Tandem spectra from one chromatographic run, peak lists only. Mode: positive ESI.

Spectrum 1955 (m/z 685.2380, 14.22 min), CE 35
493.738,1.00
342.813,0.81
594.433,0.67
669.326,0.62
487.828,0.51
666.174,0.46
639.975,0.39
626.113,0.36
589.814,0.21
657.348,0.19
487.042,0.19
647.809,0.18
667.950,0.16
565.952,0.13

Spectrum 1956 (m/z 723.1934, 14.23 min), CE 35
382.015,1.00
381.095,0.88
523.078,0.66
624.050,0.47
665.047,0.38
681.980,0.38
662.963,0.35
626.071,0.34
677.383,0.31
705.380,0.30
444.437,0.30
706.179,0.26
567.521,0.21
565.939,0.20

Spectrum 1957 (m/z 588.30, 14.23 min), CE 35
402.155,1.00
384.141,0.40
544.118,0.15
366.248,0.06
356.257,0.03
285.266,0.03
374.238,0.02

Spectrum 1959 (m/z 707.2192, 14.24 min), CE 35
365.174,1.00
366.219,0.29

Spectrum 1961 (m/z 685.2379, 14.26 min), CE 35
667.810,1.00
342.715,0.67
544.135,0.51
494.026,0.35
434.921,0.31
325.276,0.28
326.098,0.27
542.071,0.15
422.309,0.12
457.014,0.10
487.838,0.07
632.048,0.06

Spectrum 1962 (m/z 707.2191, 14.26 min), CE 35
365.206,1.00
366.279,0.18

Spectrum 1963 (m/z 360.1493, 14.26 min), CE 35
344.070,1.00
325.921,0.28
306.982,0.09
324.929,0.08
163.950,0.07
352.786,0.06
314.892,0.05
307.881,0.02
332.343,0.02
206.859,0.02
316.979,0.02
255.885,0.02

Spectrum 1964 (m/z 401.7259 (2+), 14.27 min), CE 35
504.287,1.00
559.518,0.79
299.195,0.62
244.103,0.44
392.947,0.12
656.430,0.09
558.909,0.04
603.435,0.04
281.195,0.03
200.010,0.02

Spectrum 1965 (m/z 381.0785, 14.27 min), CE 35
373.319,1.00
309.232,0.15
261.839,0.15
312.192,0.14
326.149,0.13
340.168,0.12
337.859,0.09
261.184,0.09
309.996,0.08
259.867,0.07
345.266,0.07
250.780,0.06
335.023,0.06
374.778,0.05

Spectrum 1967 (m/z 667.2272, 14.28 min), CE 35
486.915,1.00
648.905,0.65
324.941,0.56
505.067,0.28
607.966,0.24
563.779,0.13
631.016,0.11
541.330,0.11
464.205,0.09
342.923,0.09
414.158,0.07
433.189,0.06
226.906,0.05
622.364,0.05

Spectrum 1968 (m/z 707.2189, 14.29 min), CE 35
365.174,1.00
366.133,0.25

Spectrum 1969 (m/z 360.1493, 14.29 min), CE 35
343.906,1.00
325.980,0.26
342.987,0.19
307.664,0.17
280.045,0.10
353.239,0.09
198.869,0.07
352.336,0.07
272.004,0.06
315.100,0.04
270.888,0.04
169.021,0.04
150.824,0.03
144.067,0.03

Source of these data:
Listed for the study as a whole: food metagenome, blank sample
MS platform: LTQ-FT (Thermo Fisher Scientific)
Run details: food: Yogurt; organism: food metagenome
Data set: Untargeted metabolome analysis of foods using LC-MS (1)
